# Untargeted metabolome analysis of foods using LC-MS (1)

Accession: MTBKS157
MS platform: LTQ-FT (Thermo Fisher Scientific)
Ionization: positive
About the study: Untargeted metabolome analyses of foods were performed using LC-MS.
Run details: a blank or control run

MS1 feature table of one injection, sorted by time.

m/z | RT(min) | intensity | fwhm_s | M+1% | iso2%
287.221 | 14.64 | 2.6e3 | 60 | - | -
690.533 | 14.68 | 2.4e3 | 30 | - | -
613.792 | 14.72 | 2.5e3 | 21 | - | -
436.341 | 14.72 | 2.5e3 | 51 | - | -
325.210 | 14.76 | 2.4e3 | 27 | - | -
279.159 | 14.79 | 2.4e3 | 25 | - | -
214.003 | 14.91 | 2.5e3 | 46 | - | -
613.798 | 15.10 | 2.4e3 | 16 | - | -
690.518 | 15.10 | 2.2e3 | 16 | - | -
690.520 | 15.33 | 2.2e3 | 19 | - | -
436.342 | 15.37 | 2.6e3 | 23 | - | -
325.210 | 15.41 | 2.1e3 | 17 | - | -
392.287 | 15.45 | 2.8e3 | 53 | - | -
279.159 | 15.49 | 2.3e3 | 30 | - | -
249.206 | 15.61 | 2.7e3 | 9 | - | -
690.538 | 15.61 | 2.6e3 | 46 | - | -
613.818 | 15.61 | 2.3e3 | 30 | - | -
436.341 | 15.68 | 2.8e3 | 57 | - | -
227.983 | 15.72 | 2.8e3 | 14 | - | -
199.987 | 15.80 | 2.9e3 | 28 | - | -
613.799 | 15.80 | 2.5e3 | 9 | - | -
227.983 | 15.84 | 3.6e3 | 11 | - | -
227.981 | 15.84 | 2.2e3 | 11 | - | -
249.206 | 15.91 | 2.8e3 | 38 | - | -
392.287 | 16.02 | 3.2e3 | 43 | - | -
613.790 | 16.02 | 2.5e3 | 13 | - | -
325.210 | 16.21 | 2.4e3 | 68 | - | -
613.828 | 16.29 | 2.4e3 | 18 | - | -
249.206 | 16.44 | 2.8e3 | 16 | - | -
436.341 | 16.52 | 2.3e3 | 9 | - | -
392.287 | 16.59 | 2.4e3 | 9 | - | -
436.342 | 16.63 | 2.5e3 | 9 | - | -
690.518 | 16.63 | 2.4e3 | 27 | - | -
325.210 | 16.70 | 2.3e3 | 20 | - | -
613.793 | 16.78 | 2.3e3 | 25 | - | -
613.802 | 16.89 | 2.3e3 | 20 | - | -
249.206 | 16.93 | 2.6e3 | 38 | - | -
172.169 | 17.12 | 2.3e3 | 30 | - | -
325.210 | 17.27 | 2.3e3 | 25 | - | -
392.287 | 17.31 | 2.8e3 | 97 | - | -
